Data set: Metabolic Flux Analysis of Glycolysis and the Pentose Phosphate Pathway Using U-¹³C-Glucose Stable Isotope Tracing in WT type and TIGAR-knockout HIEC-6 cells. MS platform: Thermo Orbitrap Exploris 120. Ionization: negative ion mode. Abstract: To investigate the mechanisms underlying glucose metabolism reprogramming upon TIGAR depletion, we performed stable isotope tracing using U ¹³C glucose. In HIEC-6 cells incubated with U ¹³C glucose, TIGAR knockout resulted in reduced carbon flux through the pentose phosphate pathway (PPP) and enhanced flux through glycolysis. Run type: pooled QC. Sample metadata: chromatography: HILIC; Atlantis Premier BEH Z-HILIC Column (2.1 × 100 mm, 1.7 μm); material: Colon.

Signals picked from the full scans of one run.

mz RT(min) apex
302.0647 4.46 1.8e5
164.0387 4.47 1.5e6
221.0307 4.47 1.2e6
178.9838 4.47 8.8e5
320.0340 4.47 8.8e5
581.0541 4.47 4.0e5
98.9491 4.47 3.7e5
663.0574 4.47 3.4e5
256.9611 4.47 2.9e5
769.0214 4.47 2.6e5
249.9867 4.47 1.9e5
172.9579 4.47 1.8e6
196.9943 4.47 1.7e6
215.0650 4.47 1.2e6
159.0023 4.47 7.0e5
146.9660 4.47 5.7e5
238.0309 4.47 4.8e5
417.0480 4.47 4.0e5
236.9528 4.47 3.8e5
261.0527 4.47 3.8e5
499.0511 4.47 3.7e5
272.8832 4.47 3.6e5
341.1088 4.47 3.2e5
156.9444 4.47 2.2e5
173.9575 4.47 2.1e5
377.0856 4.47 2.0e5
185.0544 4.47 2.0e5
596.0649 4.47 2.0e5
197.9939 4.47 1.9e5
208.9740 4.47 1.9e5
170.0435 4.47 1.9e5
784.0323 4.47 1.8e5
135.0299 4.48 1.5e6
203.0286 4.48 1.1e6
232.9247 4.48 4.4e5
179.0561 4.48 3.5e5
335.0450 4.48 3.4e5
250.9846 4.48 3.3e5
189.9656 4.48 3.1e5
200.0565 4.48 2.3e5
514.0619 4.48 2.3e5
88.0404 4.48 1.6e6
195.9058 4.48 3.8e5
259.0911 4.48 3.7e5
404.1046 4.48 2.2e5
82.9541 4.48 1.9e5
332.0899 4.49 8.0e5
237.0915 4.49 4.7e5
83.0251 4.49 3.4e5
488.0851 4.49 2.6e5
428.0639 4.49 2.5e5
570.0882 4.49 2.0e5
510.0668 4.49 1.9e5
487.1781 4.49 1.6e6
223.0283 4.49 7.5e5
413.0530 4.49 4.6e5
257.0755 4.49 4.4e5
303.0810 4.49 3.8e5
406.0819 4.49 3.3e5
269.0877 4.49 2.3e5
212.0289 4.49 1.9e5
346.0607 4.49 1.9e5
205.0175 4.50 2.4e5
574.1330 4.50 2.4e5
656.1362 4.50 2.1e5
492.1300 4.50 2.1e5
253.0864 4.50 1.1e6
335.0950 4.50 3.9e5
298.1297 4.50 2.8e5
258.9870 4.50 2.4e5
106.9808 4.50 2.3e5
72.0091 4.50 2.2e5
100.9336 4.51 1.3e6
101.0720 4.51 1.4e6
147.0661 4.51 1.3e6
201.0710 4.51 4.9e5
99.9496 4.51 4.1e5
203.0822 4.51 4.0e5
99.0564 4.51 3.2e5
564.1707 4.51 3.0e5
99.9258 4.51 2.7e5
707.1739 4.51 2.1e5
349.0460 4.51 1.9e5
753.1999 4.51 1.9e5
200.9973 4.51 1.9e5
146.0589 4.51 1.4e6
314.1102 4.51 1.3e6
243.9761 4.51 8.4e5
493.1199 4.51 3.6e5
503.1461 4.51 3.3e5
330.0242 4.51 3.1e5
295.1023 4.51 2.5e5
661.1708 4.51 2.2e5
539.1225 4.51 2.2e5
646.1734 4.51 2.1e5
830.2215 4.51 2.0e5
101.9338 4.51 1.8e5
100.9336 4.52 1.5e6
817.2662 4.52 1.5e6
203.0866 4.52 1.2e6
84.0455 4.52 1.1e6
985.3170 4.52 9.4e5
125.0357 4.52 8.6e5
244.9740 4.52 8.3e5
115.9207 4.52 7.7e5
182.9867 4.52 7.2e5
899.2692 4.52 6.8e5
494.1176 4.52 5.8e5
347.0506 4.52 5.5e5
348.0485 4.52 4.4e5
82.0298 4.52 3.5e5
146.0682 4.52 3.1e5
478.1224 4.52 2.5e5
839.2480 4.52 2.4e5
875.2249 4.52 2.1e5
199.9863 4.52 2.0e5
563.1671 4.52 1.6e6
731.2182 4.52 1.2e6
329.0870 4.52 3.6e5
116.0717 4.52 1.9e5
395.1159 4.53 1.4e6
645.1701 4.53 8.2e5
813.2213 4.53 5.3e5
585.1489 4.53 3.9e5
671.1967 4.53 3.1e5
981.2718 4.53 2.7e5
98.0247 4.53 2.5e5
895.2240 4.53 2.3e5
78.2786 4.53 1.9e5
727.1731 4.53 4.5e5
130.0874 4.53 3.4e5
417.0980 4.53 3.3e5
261.0027 4.53 3.0e5
809.1764 4.53 2.5e5
357.0768 4.53 2.5e5
150.0172 4.53 1.9e5
560.1256 4.53 1.8e5
477.1191 4.54 9.5e5
262.0005 4.54 3.9e5
667.1521 4.54 2.6e5
499.1010 4.54 4.1e5
114.9493 4.54 3.8e5
134.0472 4.54 2.6e5
120.0316 4.54 1.9e5
559.1221 4.55 6.3e5
641.1253 4.55 4.7e5
581.1042 4.55 2.7e5
833.1377 4.55 2.0e5
249.0469 4.55 5.8e5
331.0500 4.55 4.2e5
495.0562 4.55 3.9e5
663.1071 4.55 2.2e5
805.1315 4.55 1.9e5
203.0205 4.55 5.7e5
637.0802 4.55 3.4e5
723.1282 4.55 2.9e5
829.0925 4.55 1.8e5
117.9287 4.56 8.7e5
135.0299 4.56 8.3e5
85.0043 4.56 8.2e5
413.0530 4.56 7.0e5
473.0741 4.56 4.4e5
309.0681 4.56 4.2e5
555.0772 4.56 4.0e5
825.0476 4.56 2.2e5
114.9341 4.57 4.8e5
391.0711 4.57 4.7e5
577.0592 4.57 3.7e5
743.0448 4.57 2.5e5
176.8953 4.57 2.4e5
719.0834 4.57 2.1e5
387.0261 4.57 1.1e6
154.9474 4.57 1.0e6
236.9528 4.57 6.8e5
272.8832 4.57 6.2e5
196.9943 4.57 3.7e5
317.9768 4.57 3.3e5
633.0354 4.57 3.0e5
314.9302 4.57 2.7e5
192.9114 4.57 2.6e5
232.9247 4.57 2.1e5
305.0231 4.58 1.6e6
117.9287 4.58 1.1e6
195.9059 4.58 7.0e5
551.0324 4.58 5.3e5
159.9392 4.58 5.3e5
118.9269 4.58 3.0e5
146.9660 4.58 2.9e5
410.9874 4.58 2.6e5
238.9128 4.58 2.1e5
492.9905 4.58 1.9e5
160.9355 4.58 1.2e6
172.9579 4.58 6.7e5
469.0292 4.58 5.6e5
656.9966 4.58 3.0e5
574.9933 4.58 2.6e5
142.9250 4.58 2.5e5
739.0000 4.58 2.0e5
481.9827 4.59 3.9e5
399.9797 4.59 2.9e5
223.0200 4.59 1.2e6
203.0286 4.59 2.8e5
178.9837 4.59 2.0e5
645.0141 4.60 2.3e5
481.0081 4.60 5.6e5
114.9493 4.60 3.6e5
131.0460 4.60 3.3e5
563.0112 4.60 3.2e5
644.1288 4.60 3.0e5
562.1259 4.60 4.9e5
173.0931 4.60 2.4e5
145.0658 4.60 1.9e5
152.9958 4.61 9.5e5
109.0408 4.61 7.8e5
399.1231 4.61 2.9e5
195.0510 4.61 1.6e6
89.0244 4.61 1.5e6
135.0299 4.61 1.4e6
480.1228 4.61 7.8e5
255.2330 4.61 6.1e5
164.0387 4.61 4.8e5
105.0193 4.61 4.2e5
399.0050 4.61 4.1e5
259.0911 4.61 3.6e5
257.0431 4.61 3.2e5
253.1445 4.61 2.9e5
243.0769 4.61 2.5e5
322.1133 4.61 1.9e5
655.2226 4.62 1.1e6
175.0724 4.62 6.1e5
375.1537 4.62 5.6e5
319.0911 4.62 5.1e5
819.2289 4.62 3.7e5
234.9989 4.62 3.5e5
324.0830 4.62 2.4e5
738.1110 4.62 2.2e5
292.0722 4.62 2.1e5
274.9915 4.62 2.1e5
573.2195 4.62 1.6e6
154.0622 4.62 1.6e6
171.0064 4.62 1.1e6
737.2257 4.62 1.0e6
168.0431 4.62 5.7e5
78.9590 4.62 5.3e5
912.3252 4.62 4.9e5
830.3224 4.62 4.5e5
656.1078 4.62 3.3e5
293.1757 4.62 3.0e5
994.3278 4.62 2.9e5
197.0220 4.62 2.8e5
574.1049 4.62 2.4e5
244.1666 4.62 2.1e5
256.0954 4.62 2.1e5
195.0510 4.63 1.7e6
299.0971 4.63 7.0e5
299.1017 4.63 4.2e5
75.0088 4.63 3.4e5
253.0094 4.63 2.9e5
677.2044 4.63 2.4e5
595.2013 4.63 2.2e5
113.0357 4.63 8.8e5
209.1547 4.63 5.3e5
112.9856 4.63 3.0e5
388.1491 4.63 2.9e5
165.0404 4.63 2.3e5
428.1093 4.63 2.2e5
901.2317 4.63 2.0e5
186.0383 4.64 4.1e5
114.0197 4.64 3.8e5
228.0643 4.64 2.7e5
288.1202 4.64 2.6e5
784.1498 4.64 1.9e5
361.1381 4.64 1.7e6
245.0755 4.64 1.7e6
189.0128 4.64 7.5e5
102.0561 4.64 2.7e5
135.0299 4.65 1.3e6
186.0384 4.65 1.7e6
158.9391 4.65 1.6e6
607.1475 4.65 1.9e5
118.0510 4.65 1.2e6
526.0296 4.65 1.9e5
131.0462 4.66 1.7e6
144.0278 4.66 4.3e5
281.0868 4.66 7.2e5
72.0091 4.67 1.1e6
232.0571 4.67 3.1e5
201.0493 4.67 2.5e5
217.0637 4.67 2.4e5
440.0874 4.67 2.1e5
161.9939 4.67 3.9e5
395.0659 4.67 3.1e5
219.9761 4.67 2.8e5
604.0937 4.67 2.4e5
144.9441 4.67 2.3e5
313.0630 4.67 2.0e5
446.1515 4.68 6.9e5
265.9954 4.68 2.7e5
522.0906 4.68 2.7e5
264.9976 4.68 2.2e5
477.0690 4.68 4.5e5
559.0721 4.68 3.6e5
220.9740 4.68 3.1e5
100.9336 4.69 3.2e5
641.0749 4.69 2.9e5
115.9207 4.69 2.0e5
432.0476 4.69 4.6e5
350.0444 4.69 4.1e5
268.0415 4.69 3.3e5
118.0510 4.70 5.0e5
236.9528 4.70 4.8e5
514.0506 4.71 3.4e5
192.9114 4.71 2.9e5
596.0538 4.71 2.4e5
195.9058 4.72 8.0e5
272.8832 4.72 6.0e5
142.0203 4.72 4.3e5
146.9660 4.72 3.2e5
176.8953 4.72 2.3e5
410.9873 4.72 2.2e5
98.9491 4.72 3.8e5
551.0323 4.72 2.7e5
278.9814 4.73 7.4e5
215.0329 4.73 5.7e5
154.0986 4.73 1.2e6
127.0513 4.73 7.4e5
161.0455 4.73 6.1e5
87.0563 4.73 2.5e5
158.9391 4.74 1.6e6
239.0773 4.74 6.4e5
180.0778 4.74 5.7e5
308.0988 4.74 3.4e5
217.0298 4.74 1.9e5
191.9838 4.74 4.2e5
402.0870 4.74 3.6e5
544.1113 4.74 3.5e5
160.0615 4.74 2.6e5
87.0087 4.74 2.5e5
87.0563 4.74 8.8e5
462.1082 4.74 5.5e5
484.0902 4.74 4.0e5
280.1038 4.74 3.8e5
566.0932 4.74 2.7e5
158.9391 4.75 1.4e6
180.0779 4.75 1.1e6
238.0809 4.75 8.7e5
384.1500 4.75 3.1e5
783.1995 4.75 2.1e5
127.0513 4.75 1.5e6
199.0724 4.75 1.0e6
145.0619 4.75 8.7e5
274.0576 4.75 5.1e5
357.1392 4.75 1.9e5
641.1750 4.75 1.9e5
332.0399 4.76 6.7e5
380.1051 4.76 6.2e5
317.0238 4.76 5.2e5
776.2785 4.76 3.9e5
701.1964 4.76 3.9e5
333.0378 4.76 3.6e5
933.3631 4.76 2.4e5
73.0295 4.76 2.0e5
155.0826 4.76 1.9e5
537.1903 4.76 8.7e5
203.0867 4.76 8.3e5
694.2752 4.76 8.3e5
619.1933 4.76 6.5e5
320.0840 4.76 5.6e5
314.0298 4.76 5.1e5
856.3278 4.76 4.8e5
471.1610 4.76 2.3e5
199.0855 4.76 2.3e5
87.0563 4.77 1.4e6
168.9894 4.77 6.3e5
651.1778 4.77 5.9e5
379.1490 4.77 2.3e5
242.1147 4.77 2.0e5
617.2399 4.77 1.4e6
384.1720 4.77 6.1e5
699.2429 4.77 4.7e5
201.0710 4.77 4.6e5
334.0353 4.77 3.3e5
478.0768 4.77 2.7e5
258.1096 4.77 2.3e5
779.2926 4.77 2.1e5
302.0799 4.78 4.5e5
781.2461 4.78 3.5e5
482.1368 4.78 1.9e5
542.1579 4.78 5.1e5
624.1608 4.78 2.4e5
558.2151 4.79 8.7e5
626.1143 4.79 2.4e5
176.8952 4.79 2.6e5
143.9156 4.79 2.2e5
404.1046 4.79 2.2e5
189.0129 4.80 2.3e5
114.9341 4.81 4.4e5
195.9058 4.82 1.7e6
134.8947 4.82 1.2e6
172.9579 4.82 2.2e5
